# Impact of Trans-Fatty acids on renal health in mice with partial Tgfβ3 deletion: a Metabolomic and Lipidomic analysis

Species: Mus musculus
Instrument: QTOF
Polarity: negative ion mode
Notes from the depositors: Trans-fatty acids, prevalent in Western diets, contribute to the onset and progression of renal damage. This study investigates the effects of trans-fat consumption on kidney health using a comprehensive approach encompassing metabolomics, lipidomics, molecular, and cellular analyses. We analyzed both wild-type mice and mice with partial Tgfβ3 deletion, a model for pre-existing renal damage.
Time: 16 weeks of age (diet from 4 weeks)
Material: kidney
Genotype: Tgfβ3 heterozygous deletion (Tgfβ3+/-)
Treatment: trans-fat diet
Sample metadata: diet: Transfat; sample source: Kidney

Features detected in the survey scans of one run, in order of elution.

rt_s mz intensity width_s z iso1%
1049 110.981 1.3e3 23 - -
1049 145.896 8.4e2 22 - -
1050 849.669 2.5e3 29 1 55
1050 817.641 2.3e3 34 - -
1050 858.665 1.8e3 22 1 45
1050 381.232 1.2e3 260 - -
1051 1038.153 1.2e3 204 - -
1051 1027.127 1.1e3 255 - -
1051 744.047 1.1e3 310 - -
1052 895.624 1.1e3 13 - -
1052 1029.123 9.8e2 146 - -
1053 923.647 2.6e3 35 - -
1053 753.476 1.6e3 13 - -
1054 763.505 3.0e3 10 1 46
1054 654.560 1.5e3 11 1 61
1054 681.579 1.4e3 13 1 59
1054 960.605 1.3e3 19 1 68
1054 618.583 8.8e2 6 - -
1055 221.025 8.9e2 22 - -
1056 254.936 2.6e3 342 - -
1056 847.652 9.3e2 43 - -
1056 891.696 9.3e2 10 - -
1057 924.648 1.6e3 42 - -
1057 818.644 1.2e3 50 - -
1057 218.868 9.2e2 84 - -
1058 844.686 2.0e3 13 1 63
1059 890.693 1.5e3 12 - -
1059 255.010 1.5e3 241 - -
1059 340.984 9.0e2 55 - -
1060 684.614 1.9e3 11 1 44
1060 330.952 1.4e3 21 - -
1061 329.029 1.9e3 60 - -
1061 1053.149 1.5e3 176 - -
1061 61.989 9.0e2 30 - -
1061 796.551 8.7e2 10 - -
1062 991.634 1.0e3 45 - -
1062 225.915 9.4e2 61 - -
1063 68.996 1.1e3 26 - -
1063 173.871 9.6e2 51 - -
1063 413.002 9.3e2 113 - -
1063 329.958 9.0e2 24 - -
1064 848.430 8.9e2 8 - -
1064 122.931 8.4e2 13 - -
1065 356.029 9.8e2 61 - -
1066 1051.151 2.4e3 188 - -
1066 796.481 9.0e2 12 - -
1066 258.916 9.0e2 19 - -
1067 790.401 3.0e3 18 1 49
1067 782.502 1.8e3 24 1 46
1067 755.504 1.7e3 17 1 43
1067 1180.792 1.6e3 10 1 66
1067 737.593 1.5e3 23 1 57
1067 131.951 8.7e2 22 - -
1068 786.448 1.1e3 16 - -
1069 680.576 2.2e3 11 - -
1069 758.592 1.1e3 9 - -
1069 846.558 8.8e2 15 - -
1070 707.593 2.0e3 13 1 59
1070 160.990 1.9e3 189 - -
1070 121.029 1.2e3 11 - -
1070 772.538 1.2e3 11 - -
1070 166.866 1.1e3 161 - -
1070 682.579 9.9e2 10 - -
1071 834.458 2.7e3 13 - -
1071 790.534 2.2e3 12 - -
1071 820.478 1.6e3 13 1 55
1071 793.402 1.0e3 21 - -
1071 644.599 9.4e2 10 - -
1071 743.456 9.0e2 9 - -
1072 810.455 2.9e3 16 1 50
1072 956.610 1.0e3 13 1 61
1073 689.535 1.1e3 11 - -
1073 1012.143 8.5e2 9 - -
1074 816.399 2.8e3 14 1 47
1074 791.530 1.4e3 14 - -
1074 883.625 1.1e3 88 - -
1074 827.431 9.8e2 12 - -
1074 803.429 8.7e2 10 - -
1075 1095.932 1.7e3 198 - -
1075 835.462 1.4e3 14 - -
1077 710.629 2.1e3 14 1 44
1077 859.625 1.4e3 55 - -
1078 1042.120 2.1e3 198 1 76
1078 780.584 1.3e3 52 1 57
1078 842.670 9.2e2 9 - -
1078 201.896 8.4e2 10 - -
1079 128.933 9.5e2 34 - -
1079 839.580 9.4e2 17 - -
1080 858.621 2.7e3 56 - -
1080 875.688 2.6e3 35 1 53
1080 352.857 2.1e3 98 - -
1080 876.623 1.9e3 16 1 57
1080 837.555 1.5e3 6 - -
1081 874.698 2.3e3 13 - -
1081 754.575 1.3e3 26 - -
1081 120.938 1.1e3 7 - -
1081 176.952 9.9e2 20 - -
1081 233.861 8.9e2 29 - -
1081 165.938 8.4e2 29 - -
1081 1098.190 8.4e2 132 - -
1082 330.952 1.3e3 7 - -
1083 802.571 2.2e3 22 1 60
1084 1018.739 2.2e3 14 - -
1084 218.868 1.1e3 43 - -
1084 228.990 8.3e2 5 - -
1085 790.547 1.4e3 21 - -
1085 1071.703 8.5e2 11 - -
1086 837.568 1.5e3 31 - -
1086 1054.147 1.0e3 173 - -
1087 772.584 9.4e2 20 - -
1087 114.948 8.5e2 9 - -
1088 1041.124 1.8e3 182 - -
1088 1019.742 1.2e3 16 - -
1088 1070.701 1.1e3 15 - -
1088 94.919 8.9e2 9 - -
1089 447.975 2.2e3 292 - -
1089 68.996 1.2e3 25 - -
1090 793.614 9.2e2 48 - -
1091 122.931 8.4e2 25 - -
1092 1052.149 2.1e3 198 - -
1093 295.991 1.1e3 198 - -
1093 137.899 1.0e3 18 - -
1093 250.145 8.9e2 29 - -
1093 911.648 8.9e2 27 - -
1093 57.951 8.8e2 11 - -
1094 872.682 1.4e3 10 1 76
1095 863.684 9.3e2 27 - -
1095 376.946 9.0e2 7 - -
1095 884.631 8.8e2 16 - -
1096 1044.119 1.2e3 201 1 57
1096 776.428 1.0e3 13 - -
1096 508.875 9.1e2 24 - -
1097 160.976 9.8e2 17 - -
1097 766.400 8.8e2 12 - -
1099 310.963 1.3e3 328 - -
1099 1049.934 8.5e2 27 - -
1099 597.008 8.5e2 9 - -
1099 150.009 8.4e2 27 - -
1100 175.962 1.1e3 51 - -
1100 164.895 8.8e2 20 - -
1101 967.633 1.9e3 34 - -
1101 110.978 1.5e3 53 - -
1101 771.638 9.6e2 27 - -
1101 478.975 8.9e2 12 - -
1101 142.897 8.6e2 17 - -
1102 110.982 1.1e3 12 - -
1102 777.522 9.8e2 8 - -
1102 1035.619 9.0e2 31 1 90
1103 974.619 1.7e3 17 1 56
1103 244.983 9.7e2 40 - -
1104 968.636 1.3e3 36 - -
1104 209.928 9.2e2 66 - -
1105 839.566 1.3e3 103 - -
1105 225.006 1.1e3 16 - -
1105 750.542 8.9e2 8 - -
1105 297.244 8.3e2 5 - -
1106 755.492 2.1e3 12 1 45
1106 683.595 1.4e3 12 1 61
1106 728.640 9.8e2 17 - -
1106 816.415 9.1e2 11 - -
1106 662.957 8.4e2 36 - -
1107 620.598 8.5e2 10 - -
1108 656.576 1.3e3 13 - -
1108 748.536 9.0e2 12 - -
1108 310.177 8.3e2 13 - -
1109 765.521 3.1e3 11 - -
1109 296.990 9.1e2 15 - -
1110 754.656 8.8e2 13 - -
1111 68.996 1.1e3 113 - -
1113 142.897 8.3e2 5 - -
1115 670.029 1.3e3 302 - -
1116 1050.939 1.0e3 314 - -
1116 166.866 9.8e2 30 - -
1116 160.976 9.2e2 5 - -
1116 598.007 8.6e2 114 - -
1117 847.649 9.7e2 43 - -
1118 596.008 1.5e3 285 - -
1118 746.044 9.9e2 235 - -
1118 837.570 9.1e2 50 - -
1119 448.976 1.1e3 128 - -
1119 789.623 1.0e3 15 - -
1120 924.672 1.1e3 13 - -
1121 774.553 1.1e3 14 1 55
1122 682.592 2.0e3 12 - -
1122 1030.932 1.7e3 998 - -
1122 646.614 1.1e3 12 - -
1122 684.591 1.1e3 12 - -
1122 110.983 9.1e2 7 - -
1122 572.961 8.3e2 31 - -
1123 781.507 2.4e3 14 - -
1123 709.609 1.9e3 12 1 50
1123 790.594 1.4e3 37 - -
1123 121.029 9.3e2 48 - -
1123 760.605 8.5e2 6 - -
1124 790.550 1.2e3 44 - -
1124 713.593 1.2e3 21 - -
1124 173.871 8.8e2 62 - -
1126 301.932 1.2e3 325 - -
1126 792.417 9.5e2 10 - -
1126 794.415 9.1e2 6 - -
